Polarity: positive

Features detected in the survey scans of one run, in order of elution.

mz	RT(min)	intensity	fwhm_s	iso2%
560.338	4.18	3.2e4	3	-
970.835	4.18	3.0e4	1	-
647.558	4.18	2.9e4	2	-
569.635	4.18	6.5e4	2	-
563.770	4.18	6.4e4	2	-
568.502	4.18	6.4e4	2	-
562.640	4.18	6.1e4	2	-
567.936	4.18	6.1e4	2	-
652.083	4.18	5.9e4	2	-
788.884	4.18	5.8e4	2	-
779.088	4.18	5.7e4	2	-
650.228	4.18	5.7e4	2	-
652.741	4.18	5.7e4	3	-
780.278	4.18	5.6e4	2	-
568.083	4.18	5.6e4	2	-
780.478	4.18	5.2e4	2	-
569.205	4.18	5.2e4	2	-
566.348	4.18	5.2e4	2	-
787.897	4.18	5.1e4	2	-
654.729	4.18	5.0e4	2	-
571.933	4.18	5.0e4	2	-
788.092	4.18	5.0e4	2	-
563.915	4.18	4.7e4	2	-
657.736	4.18	4.7e4	2	-
559.777	4.18	4.6e4	2	-
662.232	4.18	4.5e4	2	-
656.908	4.18	4.5e4	2	-
659.410	4.18	4.5e4	2	-
570.202	4.18	4.5e4	2	-
664.241	4.18	4.3e4	2	-
568.230	4.18	4.2e4	2	-
562.780	4.18	4.1e4	2	-
657.087	4.18	3.9e4	2	-
788.290	4.18	3.3e4	1	-
565.782	4.18	3.3e4	2	-
570.348	4.18	3.2e4	2	-
981.846	4.18	2.9e4	1	-
656.583	4.18	2.6e4	2	-
670.742	4.18	2.6e4	2	-
658.380	4.18	2.6e4	1	-
578.784	4.19	6.7e4	3	-
668.579	4.19	6.6e4	2	-
666.921	4.19	6.2e4	2	-
780.082	4.19	6.0e4	2	-
575.924	4.19	5.5e4	3	-
563.623	4.19	5.2e4	2	-
789.090	4.19	5.1e4	2	-
572.640	4.19	5.0e4	2	-
569.782	4.19	4.4e4	2	-
580.796	4.19	4.4e4	2	-
796.898	4.19	4.4e4	2	-
797.694	4.19	4.4e4	2	-
666.751	4.19	3.6e4	2	-
566.494	4.19	3.5e4	2	-
669.090	4.19	3.4e4	2	-
797.493	4.19	3.4e4	2	-
788.688	4.19	3.4e4	2	-
980.353	4.19	3.1e4	1	-
991.614	4.19	3.1e4	1	-
578.632	4.19	3.1e4	2	-
662.067	4.19	3.0e4	1	-
574.085	4.19	3.0e4	2	-
567.783	4.19	2.9e4	2	-
798.096	4.19	2.9e4	2	-
798.881	4.19	2.8e4	1	-
789.288	4.19	2.8e4	2	-
567.624	4.19	2.8e4	1	-
578.484	4.19	2.5e4	2	-
806.892	4.19	2.5e4	2	-
665.731	4.19	2.5e4	2	-
604.365	4.19	2.3e4	3	-
992.600	4.19	2.3e4	1	-
670.387	4.19	2.3e4	2	-
577.938	4.19	2.2e4	2	-
588.216	4.19	6.5e4	2	-
581.505	4.19	6.4e4	2	-
575.501	4.19	6.2e4	2	-
581.088	4.19	6.0e4	3	-
674.258	4.19	5.9e4	2	-
575.216	4.19	5.5e4	2	-
675.420	4.19	5.2e4	2	-
578.935	4.19	5.1e4	2	-
675.913	4.19	5.0e4	2	-
580.656	4.19	5.0e4	2	-
582.788	4.19	4.9e4	2	-
576.630	4.19	4.7e4	1	-
579.631	4.19	4.5e4	2	-
806.494	4.19	4.3e4	2	-
805.704	4.19	4.2e4	2	-
580.942	4.19	4.2e4	2	-
805.499	4.19	4.2e4	2	-
806.693	4.19	4.1e4	2	-
578.086	4.19	3.9e4	2	-
576.483	4.19	3.8e4	2	-
796.694	4.19	3.7e4	2	-
585.213	4.19	3.5e4	2	-
574.364	4.19	3.3e4	1	-
682.101	4.19	3.3e4	2	-
678.756	4.19	3.3e4	2	-
805.903	4.19	3.2e4	2	-
664.092	4.19	3.2e4	1	-
579.484	4.19	3.0e4	2	-
671.598	4.19	2.9e4	1	-
584.647	4.19	2.9e4	2	-
806.298	4.19	2.6e4	2	-
585.483	4.19	2.6e4	2	-
588.365	4.20	6.7e4	2	-
681.597	4.20	6.1e4	2	-
593.099	4.20	5.8e4	2	-
582.635	4.20	5.3e4	2	-
594.364	4.20	5.3e4	2	-
582.216	4.20	5.1e4	2	-
682.254	4.20	5.1e4	2	-
588.503	4.20	5.0e4	1	-
587.371	4.20	4.8e4	2	-
587.092	4.20	4.8e4	2	-
590.798	4.20	4.4e4	2	-
683.083	4.20	4.2e4	3	-
675.742	4.20	4.1e4	2	-
815.309	4.20	4.0e4	2	-
585.072	4.20	3.9e4	2	-
588.792	4.20	3.9e4	3	-
585.788	4.20	3.8e4	2	-
580.517	4.20	3.8e4	2	-
584.939	4.20	3.8e4	1	-
814.708	4.20	3.7e4	2	-
815.502	4.20	3.5e4	2	-
815.701	4.20	3.3e4	1	-
674.097	4.20	3.3e4	2	-
686.257	4.20	3.1e4	2	-
585.637	4.20	2.6e4	2	-
686.744	4.20	2.2e4	2	-
690.429	4.20	2.1e4	2	-
816.296	4.20	2.1e4	2	-
823.515	4.20	2.1e4	2	-
589.486	4.20	2.0e4	1	-
595.643	4.20	2.0e4	1	-
594.649	4.20	6.7e4	2	-
594.794	4.20	6.4e4	2	-
689.925	4.20	6.0e4	2	-
594.510	4.20	6.0e4	2	-
586.798	4.20	5.6e4	2	-
689.107	4.20	5.4e4	2	-
593.656	4.20	5.3e4	2	-
690.752	4.20	5.0e4	2	-
697.096	4.20	4.9e4	2	-
600.657	4.20	4.6e4	2	-
601.085	4.20	4.4e4	2	-
593.247	4.20	4.3e4	2	-
690.103	4.20	4.3e4	2	-
690.588	4.20	4.1e4	2	-
597.801	4.20	4.1e4	2	-
597.650	4.20	4.0e4	2	-
696.271	4.20	3.7e4	2	-
599.526	4.20	3.7e4	2	-
599.666	4.20	3.7e4	2	-
592.949	4.20	3.6e4	2	-
824.307	4.20	3.6e4	2	-
595.215	4.20	3.6e4	2	-
688.935	4.20	3.5e4	2	-
824.103	4.20	3.4e4	2	-
596.951	4.20	3.3e4	2	-
588.641	4.20	3.3e4	2	-
599.805	4.20	3.2e4	2	-
814.516	4.20	3.1e4	2	-
594.229	4.20	3.0e4	1	-
593.376	4.20	3.0e4	2	-
590.947	4.20	2.9e4	2	-
832.126	4.20	2.9e4	2	-
823.114	4.20	2.8e4	2	-
824.502	4.20	2.7e4	2	-
609.662	4.20	2.7e4	2	-
597.953	4.20	2.7e4	2	-
600.512	4.20	2.6e4	2	-
603.794	4.20	2.6e4	2	-
597.101	4.20	2.5e4	2	-
831.918	4.20	2.5e4	2	-
688.763	4.20	2.5e4	2	-
589.635	4.20	2.4e4	1	-
598.493	4.20	2.3e4	2	-
598.643	4.20	2.1e4	2	-
595.489	4.20	1.8e4	1	-
596.641	4.20	1.7e4	2	-
600.099	4.21	6.7e4	2	-
600.233	4.21	5.8e4	2	-
606.665	4.21	5.7e4	2	-
607.088	4.21	5.2e4	2	-
599.952	4.21	5.2e4	2	-
600.377	4.21	4.8e4	2	-
605.811	4.21	4.4e4	2	-
704.434	4.21	4.1e4	2	-
705.265	4.21	3.8e4	2	-
703.778	4.21	3.5e4	2	-
697.927	4.21	3.4e4	2	-
605.674	4.21	3.3e4	2	-
696.930	4.21	3.1e4	1	-
606.104	4.21	3.0e4	2	-
606.232	4.21	2.9e4	2	-
601.496	4.21	2.9e4	2	91
705.431	4.21	2.7e4	2	-
601.224	4.21	2.6e4	2	-
832.911	4.21	2.5e4	2	-
841.916	4.21	2.5e4	2	-
604.646	4.21	2.5e4	2	-
840.923	4.21	2.4e4	2	-
604.803	4.21	2.4e4	2	-
585.939	4.21	2.4e4	2	-
694.256	4.21	2.3e4	2	-
704.115	4.21	2.2e4	2	-
609.955	4.21	2.2e4	2	-
711.279	4.21	2.1e4	2	-
705.596	4.21	2.1e4	2	-
610.498	4.21	1.9e4	2	-
601.344	4.21	1.9e4	2	-
701.758	4.21	1.8e4	2	-
841.126	4.21	1.7e4	2	-
612.667	4.21	6.1e4	3	-
606.524	4.21	5.9e4	2	-
607.230	4.21	5.5e4	2	-
612.961	4.21	5.5e4	2	-
606.381	4.21	5.1e4	2	-
613.518	4.21	4.5e4	2	-
613.376	4.21	4.3e4	2	-
711.775	4.21	4.2e4	2	-
607.803	4.21	4.1e4	2	-
606.947	4.21	4.0e4	2	-
613.662	4.21	3.9e4	2	-
605.959	4.21	3.9e4	2	-
606.806	4.21	3.8e4	2	-
611.958	4.21	3.7e4	2	-
607.374	4.21	3.6e4	2	-
612.524	4.21	3.6e4	2	-
607.653	4.21	3.2e4	2	-
613.803	4.21	2.9e4	2	-
619.238	4.21	2.9e4	2	-
711.119	4.21	2.8e4	2	-
613.109	4.21	2.7e4	2	-
616.653	4.21	2.7e4	2	-
613.234	4.21	2.6e4	2	-
719.106	4.21	2.6e4	2	-
609.810	4.21	2.4e4	2	-
703.942	4.21	2.4e4	1	-
615.810	4.21	2.2e4	2	-
849.527	4.21	2.2e4	2	-
614.227	4.21	2.0e4	2	-
614.087	4.21	1.9e4	2	-
840.721	4.21	1.8e4	1	-
608.083	4.21	1.6e4	1	-
850.922	4.21	1.5e4	2	-
619.107	4.22	5.7e4	2	-
618.963	4.22	5.3e4	2	-
619.666	4.22	4.3e4	3	-
612.110	4.22	4.1e4	2	-
711.938	4.22	3.5e4	2	-
619.523	4.22	3.0e4	2	-
625.114	4.22	2.9e4	2	-
612.258	4.22	2.6e4	2	-
607.937	4.22	2.5e4	2	-
712.601	4.22	2.5e4	2	-
618.537	4.22	2.4e4	1	-
718.450	4.22	2.3e4	2	-
616.810	4.22	2.1e4	1	-
849.731	4.22	2.1e4	2	-
718.285	4.22	2.1e4	2	-
622.811	4.22	2.1e4	2	-
719.937	4.22	2.1e4	2	-
618.669	4.22	2.0e4	2	-
850.520	4.22	1.9e4	2	-
859.530	4.22	1.9e4	2	-
620.094	4.22	1.9e4	2	-
626.662	4.22	1.9e4	2	-
859.323	4.22	1.8e4	2	-
727.280	4.22	1.8e4	2	-
618.117	4.22	1.7e4	1	-
611.806	4.22	1.7e4	2	-
628.666	4.22	1.7e4	2	-
623.359	4.22	1.6e4	2	-
858.337	4.22	1.4e4	2	-
716.270	4.22	1.3e4	1	-
113.963	4.22	1.2e4	81	-
625.246	4.23	3.9e4	2	-
618.261	4.23	3.2e4	2	-
625.815	4.23	3.2e4	2	-
631.826	4.23	3.1e4	2	-
719.277	4.23	3.0e4	2	-
618.393	4.23	2.6e4	2	-
626.243	4.23	2.6e4	2	-
624.823	4.23	2.5e4	2	-
726.617	4.23	2.5e4	2	-
726.451	4.23	2.3e4	2	-
630.974	4.23	2.1e4	2	-
624.967	4.23	2.1e4	2	-
725.791	4.23	2.0e4	2	-
725.626	4.23	1.8e4	2	-
621.808	4.23	1.5e4	1	-
733.292	4.23	1.5e4	1	-
623.506	4.23	1.3e4	2	-
635.516	4.23	1.3e4	2	-
634.821	4.23	1.2e4	2	-
734.611	4.23	1.1e4	2	-
631.540	4.23	3.2e4	2	-
637.973	4.23	3.2e4	2	-
637.827	4.23	2.4e4	2	-
632.385	4.23	2.4e4	2	-
631.119	4.23	2.4e4	2	-
733.953	4.23	2.3e4	2	-
638.822	4.23	2.2e4	2	-
631.970	4.23	2.1e4	2	-
638.678	4.23	2.1e4	2	-
631.394	4.23	2.0e4	2	-
637.124	4.23	2.0e4	2	-
626.807	4.23	1.7e4	2	-
733.130	4.23	1.4e4	2	-
632.817	4.23	1.4e4	1	-
727.446	4.23	1.4e4	2	-
741.123	4.23	1.3e4	2	-
554.977	4.23	1.3e4	2	-
644.681	4.23	1.2e4	2	-
641.668	4.23	1.2e4	2	-
740.639	4.23	1.1e4	2	-
884.948	4.23	1.1e4	2	-
634.666	4.23	1.1e4	2	-
636.972	4.23	9.4e3	1	-
741.955	4.23	8.7e3	1	-
644.400	4.24	1.7e4	2	-
650.692	4.24	1.4e4	2	-
643.976	4.24	1.3e4	2	-
748.629	4.24	1.2e4	2	-
566.475	4.24	1.2e4	2	-
740.964	4.24	1.0e4	2	-
565.978	4.24	1.0e4	2	-
641.825	4.24	9.2e3	2	-
747.801	4.24	8.9e3	2	-
893.758	4.24	7.0e3	1	-
644.124	4.24	1.8e4	2	-
644.260	4.24	1.5e4	2	-
650.402	4.24	1.4e4	2	-
576.985	4.24	1.3e4	1	-
571.484	4.24	1.2e4	2	-
649.838	4.24	1.1e4	1	-
649.984	4.24	1.1e4	1	-
656.696	4.24	1.1e4	2	-
755.971	4.24	1.0e4	2	-
651.121	4.24	1.0e4	2	-
572.099	4.24	9.6e3	1	-
657.404	4.24	9.4e3	2	-
650.975	4.24	9.0e3	1	-
656.137	4.24	8.9e3	1	-
651.257	4.24	8.9e3	2	-
572.351	4.24	8.7e3	2	-
657.548	4.24	8.4e3	1	-
748.459	4.24	7.8e3	2	-
565.850	4.24	7.8e3	1	-
231.907	4.24	7.4e3	8	-
571.609	4.24	7.3e3	2	-
764.134	4.24	5.6e3	2	-
656.837	4.25	1.2e4	2	-
656.980	4.25	9.8e3	2	-
577.606	4.25	8.9e3	2	-
663.839	4.25	8.3e3	1	-
662.984	4.25	6.6e3	2	-
655.989	4.25	6.3e3	2	-
583.239	4.25	6.1e3	1	-
579.864	4.25	5.9e3	2	-
582.612	4.25	5.1e3	1	-
582.989	4.25	5.7e3	2	-
770.477	4.25	5.0e3	2	-
479.143	4.28	2.8e4	3	101
470.137	4.28	5.5e3	2	-
439.160	4.28	4.8e3	3	-
398.341	4.29	2.6e4	2	-
202.216	4.29	8.6e3	2	-
290.074	4.29	8.6e3	4	-
353.228	4.31	6.5e3	3	-
261.110	4.32	4.0e4	3	-
279.092	4.34	7.7e3	18	-
199.182	4.35	1.3e4	2	-
272.936	4.37	7.1e3	3	-
412.283	4.38	1.1e4	2	-
430.294	4.38	7.4e3	2	-
252.636	4.38	5.8e3	2	-
246.151	4.41	2.9e4	4	-
255.942	4.43	9.9e3	2	-
298.045	4.51	3.3e4	1	-
316.055	4.51	1.1e4	2	-
151.035	4.51	9.7e3	90	-
318.879	4.51	8.9e3	2	-
280.098	4.51	6.1e3	2	-
272.936	4.52	7.6e3	7	-
218.151	4.53	5.5e3	56	-
557.220	4.57	7.5e3	2	-
236.999	4.57	4.9e3	23	-
141.958	4.58	4.8e3	25	-
128.951	4.59	1.2e4	123	-
287.173	4.60	7.4e3	2	-
239.966	4.61	7.5e3	31	-
287.170	4.61	6.5e3	3	-
160.987	4.61	7.1e3	84	-
128.019	4.62	9.0e3	122	-
367.136	4.63	6.1e3	3	-
